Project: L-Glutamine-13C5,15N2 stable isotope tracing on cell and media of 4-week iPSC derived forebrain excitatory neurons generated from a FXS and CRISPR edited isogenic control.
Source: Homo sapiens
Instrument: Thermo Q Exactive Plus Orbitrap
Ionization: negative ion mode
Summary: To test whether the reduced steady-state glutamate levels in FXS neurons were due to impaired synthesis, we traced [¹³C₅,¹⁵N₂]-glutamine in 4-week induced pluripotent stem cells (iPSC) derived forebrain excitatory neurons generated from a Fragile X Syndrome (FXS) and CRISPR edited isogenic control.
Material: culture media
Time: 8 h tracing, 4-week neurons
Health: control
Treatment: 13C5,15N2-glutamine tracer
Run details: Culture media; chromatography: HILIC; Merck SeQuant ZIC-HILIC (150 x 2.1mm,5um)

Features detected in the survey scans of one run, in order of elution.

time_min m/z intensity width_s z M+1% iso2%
9.71 183.067 3.6e5 6 - - -
9.71 150.030 3.6e5 7 - - -
9.71 117.019 3.6e5 6 - - -
9.71 135.055 3.5e5 7 - - -
9.71 228.089 3.5e5 4 - - -
9.71 185.082 3.5e5 7 - - -
9.71 158.046 3.5e5 6 - - -
9.71 108.055 3.5e5 7 - - -
9.71 174.066 3.5e5 6 - - -
9.71 196.062 3.4e5 6 - - -
9.71 188.057 3.3e5 6 - - -
9.71 166.061 3.3e5 7 - - -
9.71 123.019 3.1e5 7 - - -
9.71 161.082 3.1e5 7 - - -
9.71 213.089 3.1e5 6 - - -
9.71 225.089 3.0e5 4 1 4 30
9.71 191.057 3.0e5 7 - - -
9.71 134.071 3.0e5 7 - - -
9.71 178.061 3.0e5 7 - - -
9.71 139.050 3.0e5 7 - - -
9.71 156.056 2.9e5 7 - - -
9.71 138.030 2.9e5 7 - - -
9.71 151.050 2.9e5 7 - - -
9.71 89.013 2.8e5 6 - - -
9.71 311.169 2.7e5 51 - - -
9.71 119.060 2.7e5 7 - - -
9.71 205.073 2.7e5 6 - - -
9.71 159.030 2.7e5 6 - - -
9.71 96.055 2.6e5 7 - - -
9.71 200.094 2.5e5 7 - - -
9.71 140.045 2.5e5 7 - - -
9.71 200.057 2.5e5 6 - - -
9.71 174.078 2.4e5 6 - - -
9.71 169.051 2.4e5 6 - - -
9.71 212.094 2.4e5 7 - - -
9.71 211.073 2.3e5 7 - - -
9.71 176.082 2.3e5 6 - - -
9.71 155.035 2.2e5 6 - - -
9.71 127.050 2.2e5 7 - - -
9.71 158.035 2.2e5 6 - - -
9.71 176.046 2.2e5 6 - - -
9.71 199.062 2.2e5 6 - - -
9.71 232.084 2.2e5 4 - - -
9.71 226.073 2.1e5 4 - - -
9.71 185.046 2.1e5 6 - - -
9.71 241.084 2.1e5 4 - - -
9.71 199.073 2.1e5 6 - - -
9.71 243.100 2.1e5 4 - - -
9.71 164.082 2.0e5 7 - - -
9.71 118.004 2.0e5 6 - - -
9.71 135.067 2.0e5 7 - - -
9.71 151.062 2.0e5 7 - - -
9.71 160.062 2.0e5 7 - - -
9.71 142.040 2.0e5 7 - - -
9.71 158.071 2.0e5 7 - - -
9.71 191.093 1.9e5 7 - - -
9.71 223.073 1.9e5 4 - - -
9.71 203.057 1.9e5 6 - - -
9.71 182.047 1.9e5 4 - - -
9.71 239.105 1.9e5 5 - - -
9.71 137.046 1.9e5 7 - - -
9.71 242.105 1.9e5 4 - - -
9.71 177.041 1.8e5 6 - - -
9.71 230.104 1.8e5 5 - - -
9.71 217.073 1.8e5 4 - - -
9.71 237.089 1.8e5 5 - - -
9.71 143.035 1.8e5 6 - - -
9.71 255.100 1.8e5 6 - - -
9.71 204.089 1.8e5 9 - - -
9.71 219.088 1.8e5 6 - - -
9.71 240.089 1.6e5 5 - - -
9.71 189.041 1.6e5 6 - - -
9.71 176.057 1.6e5 6 - - -
9.71 115.029 1.6e5 6 - - -
9.71 149.035 1.6e5 6 - - -
9.71 190.062 1.6e5 4 - - -
9.71 212.057 1.6e5 4 - - -
9.71 229.084 1.6e5 5 - - -
9.71 213.078 1.6e5 6 - - -
9.71 162.030 1.6e5 7 - - -
9.71 257.116 1.6e5 4 - - -
9.71 117.045 1.5e5 7 - - -
9.71 100.003 1.5e5 7 - - -
9.71 172.051 1.5e5 6 - - -
9.71 218.068 1.5e5 6 - - -
9.71 188.093 1.5e5 7 - - -
9.71 192.077 1.4e5 4 - - -
9.71 95.060 1.4e5 7 - - -
9.71 269.116 1.4e5 4 - - -
9.71 230.068 1.4e5 6 - - -
9.71 180.077 1.3e5 7 - - -
9.71 253.085 1.3e5 5 - - -
9.71 123.030 1.3e5 6 - - -
9.71 201.089 1.3e5 6 - - -
9.71 244.084 1.3e5 4 - - -
9.71 198.917 1.3e5 59 - - -
9.71 144.019 1.3e5 6 - - -
9.71 224.094 1.3e5 5 - - -
9.71 188.082 1.3e5 6 - - -
9.71 79.029 1.3e5 7 - - -
9.71 126.030 1.2e5 10 - - -
9.71 246.100 1.2e5 6 - - -
9.71 181.051 1.2e5 6 - - -
9.71 267.100 1.2e5 5 - - -
9.71 271.095 1.2e5 4 - - -
9.71 234.099 1.2e5 3 - - -
9.71 227.105 1.2e5 4 - - -
9.71 231.100 1.1e5 4 - - -
9.71 282.111 1.1e5 4 - - -
9.71 197.083 1.1e5 6 - - -
9.71 434.865 1.1e5 55 - - -
9.71 220.084 1.1e5 6 - - -
9.71 227.068 1.1e5 4 - - -
9.71 273.111 1.1e5 4 - - -
9.71 141.066 1.1e5 9 - - -
9.71 94.040 1.0e5 6 - - -
9.71 137.071 1.0e5 6 - - -
9.71 256.084 1.0e5 4 - - -
9.71 218.104 9.7e4 9 - - -
9.71 231.089 9.6e4 6 - - -
9.71 96.044 9.5e4 7 - - -
9.71 250.085 9.2e4 4 - - -
9.71 259.095 9.2e4 6 - - -
9.71 149.082 9.1e4 6 - - -
9.71 268.096 9.1e4 6 - - -
9.71 221.068 8.9e4 3 - - -
9.71 238.073 8.5e4 4 - - -
9.71 153.066 8.2e4 17 - - -
9.71 294.111 8.1e4 4 - - -
9.71 296.127 8.0e4 4 - - -
9.71 222.078 8.0e4 6 - - -
9.71 244.120 7.8e4 4 - - -
9.71 245.116 7.7e4 4 - - -
9.71 264.100 7.7e4 6 - - -
9.71 239.069 7.7e4 6 - - -
9.71 254.105 7.6e4 6 - - -
9.71 258.100 7.5e4 6 - - -
9.71 215.057 7.5e4 4 - - -
9.71 229.073 7.4e4 6 - - -
9.71 280.096 7.3e4 4 - - -
9.71 265.121 7.2e4 4 - - -
9.71 257.079 7.1e4 4 - - -
9.73 319.044 2.1e5 17 - - -
9.75 254.913 6.7e5 41 - - -
9.75 560.141 2.7e5 17 - - -
9.76 394.847 7.2e4 32 - - -
9.78 207.014 6.4e5 17 1 7 -
9.78 94.003 1.1e5 6 - - -
9.80 506.991 4.1e5 21 1 28 -
9.80 403.992 2.0e5 20 - - -
9.80 152.985 1.8e5 19 - - -
9.80 528.960 1.2e5 19 - - -
9.80 196.012 1.2e5 14 - - -
9.80 96.976 1.1e5 6 - - -
9.80 184.001 7.7e4 12 - - -
9.80 263.976 7.3e4 13 - - -
9.81 569.055 6.4e5 15 - - -
9.81 402.995 3.6e5 19 - - -
9.81 529.956 8.1e4 16 1 15 -
9.83 196.894 7.2e4 20 - - -
9.85 527.958 4.8e5 16 - - -
9.85 570.053 2.9e5 15 - - -
9.85 545.969 8.6e4 19 - - -
9.85 263.475 2.4e5 21 - - -
9.87 74.992 1.1e5 33 - - -
9.88 625.948 1.1e5 22 - - -
9.95 136.050 5.8e5 6 - - -
9.95 101.023 4.6e5 26 - - -
9.95 170.996 1.7e5 81 - - -
9.95 289.116 7.6e4 12 - - -
9.95 314.881 1.4e5 28 - - -
9.97 241.012 1.1e5 15 - - -
9.97 317.099 1.0e5 12 1 10 -
10.00 176.032 1.5e5 13 - - -
10.02 132.029 1.6e5 16 - - -
10.04 103.998 8.0e4 28 - - -
10.04 454.839 7.4e4 55 - - -
10.07 136.961 8.1e4 29 - - -
10.07 563.114 1.3e5 13 1 19 9
10.09 629.276 1.2e5 21 - - -
10.12 425.081 7.7e5 15 1 21 8
10.12 430.098 1.8e5 13 - - -
10.12 431.095 9.8e4 13 - - -
10.12 615.260 1.3e5 22 - - -
10.14 489.077 4.0e5 15 1 22 -
10.14 429.088 1.7e5 16 - - -
10.16 443.017 2.2e5 16 - - -
10.16 306.094 1.2e5 16 1 17 -
10.16 403.066 1.0e5 17 - - -
10.16 88.987 8.9e4 6 - - -
10.16 607.175 8.5e4 10 1 31 -
10.16 309.097 8.5e4 17 - - -
10.17 461.028 2.1e5 16 - - -
10.17 428.092 9.0e4 15 - - -
10.19 149.008 2.1e5 16 - - -
10.19 423.043 1.7e5 12 1 12 -
10.19 84.019 1.6e5 12 - - -
10.19 308.101 1.6e5 18 - - -
10.19 151.037 1.6e5 12 - - -
10.19 325.066 1.5e5 13 1 10 -
10.19 72.008 9.2e4 23 - - -
10.21 152.046 7.7e5 6 - - -
10.21 117.019 7.6e5 6 - - -
10.21 166.061 7.4e5 6 - - -
10.21 188.057 7.3e5 6 - - -
10.21 174.066 7.3e5 6 - - -
10.21 150.030 7.2e5 6 - - -
10.21 228.089 7.1e5 3 1 4 -
10.21 134.071 7.1e5 6 - - -
10.21 225.089 7.1e5 3 1 3 21
10.21 94.003 7.1e5 6 - - -
10.21 213.089 7.1e5 6 - - -
10.21 210.078 7.0e5 6 - - -
10.21 120.019 6.9e5 6 - - -
10.21 111.055 6.9e5 13 - - -
10.21 134.046 6.9e5 73 - - -
10.21 196.062 6.6e5 6 - - -
10.21 139.050 6.3e5 6 - - -
10.21 199.062 6.2e5 6 - - -
10.21 147.030 6.2e5 6 - - -
10.21 205.073 6.2e5 6 - - -
10.21 108.055 6.2e5 7 - - -
10.21 138.030 6.2e5 6 - - -
10.21 191.057 6.1e5 6 - - -
10.21 123.019 6.0e5 6 - - -
10.21 183.067 6.0e5 6 - - -
10.21 185.083 5.8e5 7 - - -
10.21 96.008 5.8e5 14 - - -
10.21 200.057 5.8e5 6 - - -
10.21 156.056 5.7e5 6 - - -
10.21 178.061 5.7e5 6 - - -
10.21 203.093 5.6e5 6 - - -
10.21 161.082 5.6e5 7 - - -
10.21 75.007 5.6e5 175 - - -
10.21 191.093 5.6e5 6 - - -
10.21 200.094 5.6e5 6 - - -
10.21 160.062 5.5e5 7 - - -
10.21 96.055 5.5e5 7 - - -
10.21 174.078 5.5e5 6 - - -
10.21 74.023 5.5e5 64 - - -
10.21 158.035 5.4e5 6 - - -
10.21 212.094 5.3e5 6 - - -
10.21 176.046 5.2e5 6 - - -
10.21 151.050 5.1e5 6 - - -
10.21 94.029 5.1e5 12 - - -
10.21 155.035 5.0e5 6 - - -
10.21 80.964 4.9e5 108 - - -
10.21 140.046 4.9e5 7 - - -
10.21 114.018 4.8e5 7 - - -
10.21 119.060 4.8e5 7 - - -
10.21 193.072 4.7e5 6 - - -
10.21 169.051 4.7e5 6 - - -
10.21 89.013 4.7e5 6 - - -
10.21 226.073 4.7e5 3 - - -
10.21 113.034 4.7e5 6 - - -
10.21 164.082 4.6e5 6 - - -
10.21 151.062 4.6e5 6 - - -
10.21 172.051 4.6e5 6 - - -
10.21 104.024 4.4e5 6 - - -
10.21 241.084 4.3e5 3 1 4 8
10.21 159.030 4.3e5 6 - - -
10.21 76.003 4.3e5 7 - - -
10.21 176.057 4.3e5 6 - - -
10.21 162.078 4.3e5 6 - - -
10.21 110.024 4.2e5 13 - - -
10.21 135.067 4.2e5 7 - - -
10.21 176.082 4.2e5 6 - - -
10.21 243.100 4.1e5 3 - - -
10.21 204.089 4.1e5 7 - - -
10.21 211.073 4.0e5 6 - - -
10.21 158.071 4.0e5 6 - - -
10.21 165.077 4.0e5 7 - - -
10.21 137.046 3.9e5 6 - - -
10.21 237.089 3.9e5 3 - - -
10.21 203.057 3.9e5 6 - - -
10.21 170.046 3.9e5 6 - - -
10.21 98.035 3.9e5 6 - - -
10.21 127.050 3.9e5 7 - - -
10.21 255.100 3.9e5 3 1 5 -
10.21 217.073 3.9e5 6 - - -
10.21 142.040 3.9e5 6 - - -
10.21 230.105 3.8e5 3 - - -
10.21 180.077 3.7e5 6 - - -
10.21 185.046 3.7e5 6 - - -
10.21 239.105 3.7e5 3 - - -
10.21 177.041 3.7e5 6 - - -
10.21 149.035 3.7e5 6 - - -
10.21 229.084 3.7e5 3 - - -
10.21 199.073 3.7e5 6 - - -
10.21 182.046 3.6e5 6 - - -
10.21 242.105 3.6e5 3 - - -
10.21 232.084 3.6e5 3 - - -
10.21 240.089 3.5e5 3 - - -
10.21 118.004 3.4e5 6 - - -
10.21 162.030 3.4e5 6 - - -
10.21 143.035 3.3e5 6 - - -
10.21 117.045 3.2e5 6 - - -
10.21 213.078 3.2e5 7 - - -
10.21 115.029 3.2e5 6 - - -
10.21 188.094 3.2e5 6 - - -
10.21 212.057 3.1e5 6 - - -
10.21 253.085 3.1e5 3 - - -
10.21 223.073 3.1e5 3 - - -
10.21 215.093 3.1e5 6 - - -
10.21 190.062 3.0e5 6 - - -
10.21 218.068 2.9e5 6 - - -
10.21 123.030 2.9e5 6 - - -
10.21 219.088 2.8e5 6 - - -
10.21 154.061 2.8e5 14 - - -
10.21 192.077 2.7e5 6 - - -
10.21 94.040 2.7e5 6 - - -
10.21 168.041 2.6e5 6 - - -
10.21 246.100 2.6e5 3 - - -
10.21 146.045 2.6e5 17 - - -
10.21 97.003 2.6e5 6 - - -
10.21 201.089 2.6e5 6 - - -
10.21 251.105 2.5e5 3 - - -
10.21 119.035 2.5e5 6 - - -
10.21 218.104 2.5e5 6 - - -
10.21 244.084 2.4e5 3 - - -
10.21 220.084 2.4e5 3 - - -
10.21 141.030 2.4e5 6 - - -
10.21 144.019 2.4e5 6 - - -
10.21 79.029 2.4e5 6 - - -
10.21 187.073 2.4e5 6 - - -
10.21 230.068 2.4e5 3 - - -
10.21 224.094 2.4e5 3 - - -
10.21 207.088 2.4e5 6 - - -
10.21 227.105 2.3e5 3 - - -
10.21 267.100 2.3e5 3 - - -
10.21 252.100 2.3e5 3 - - -
10.21 269.116 2.2e5 3 - - -
10.21 227.068 2.2e5 3 - - -
10.21 155.045 2.2e5 7 - - -
10.21 268.096 2.2e5 4 - - -
10.21 174.041 2.2e5 7 - - -
10.21 234.099 2.1e5 3 - - -
10.21 95.060 2.1e5 6 - - -
10.21 178.073 2.1e5 6 - - -
10.21 100.003 2.1e5 10 - - -
10.21 167.057 2.1e5 6 - - -
10.21 141.066 2.1e5 7 - - -
10.21 115.014 2.0e5 9 - - -
10.21 257.116 2.0e5 3 - - -
10.21 282.111 2.0e5 3 - - -
10.21 258.100 2.0e5 3 - - -
10.21 126.019 2.0e5 7 - - -
10.21 149.082 2.0e5 6 - - -
10.21 153.030 2.0e5 7 - - -
10.21 271.095 1.9e5 3 - - -
10.21 197.058 1.9e5 4 - - -
10.21 231.089 1.9e5 3 - - -
10.21 153.066 1.9e5 6 - - -
10.21 242.068 1.8e5 3 - - -
10.21 254.105 1.8e5 4 - - -
10.21 182.056 1.8e5 6 - - -
10.21 115.050 1.8e5 29 - - -
10.21 137.071 1.8e5 7 - - -
10.21 188.082 1.8e5 4 - - -
10.21 221.104 1.8e5 3 - - -
10.21 273.111 1.7e5 3 - - -
10.21 181.051 1.7e5 6 - - -
10.21 238.085 1.6e5 4 - - -
10.21 238.073 1.6e5 4 - - -
10.21 195.067 1.6e5 6 - - -
10.21 141.020 1.6e5 4 - - -
10.21 239.069 1.6e5 3 - - -
10.21 256.084 1.6e5 4 - - -
10.21 229.073 1.6e5 3 - - -
10.21 221.068 1.5e5 3 - - -
10.21 226.084 1.5e5 4 - - -
10.21 249.089 1.5e5 4 1 19 -
10.21 127.014 1.5e5 6 - - -
10.21 152.082 1.5e5 7 - - -
10.21 181.072 1.5e5 4 - - -
10.21 126.030 1.4e5 32 - - -
10.21 96.044 1.4e5 14 - - -
10.21 264.101 1.4e5 4 - - -
10.21 222.078 1.4e5 3 1 16 -
10.21 270.111 1.4e5 4 - - -
10.21 266.116 1.4e5 3 - - -
10.21 256.095 1.4e5 4 - - -
10.21 279.100 1.4e5 3 - - -
10.21 285.111 1.4e5 4 - - -
10.21 296.127 1.4e5 4 - - -
10.21 214.110 1.4e5 6 - - -
10.21 260.079 1.3e5 4 - - -
10.21 253.121 1.3e5 4 - - -
10.21 72.992 1.3e5 7 - - -
10.21 231.100 1.3e5 4 - - -
10.21 280.096 1.3e5 3 - - -
10.21 257.079 1.3e5 4 - - -
10.21 244.120 1.3e5 3 - - -
10.21 294.111 1.3e5 4 - - -
10.21 281.116 1.3e5 3 - - -
10.21 245.079 1.2e5 4 - - -
10.21 167.045 1.2e5 7 - - -
10.21 308.127 1.2e5 4 - - -
10.21 235.074 1.2e5 4 1 20 -
10.21 224.058 1.2e5 4 - - -
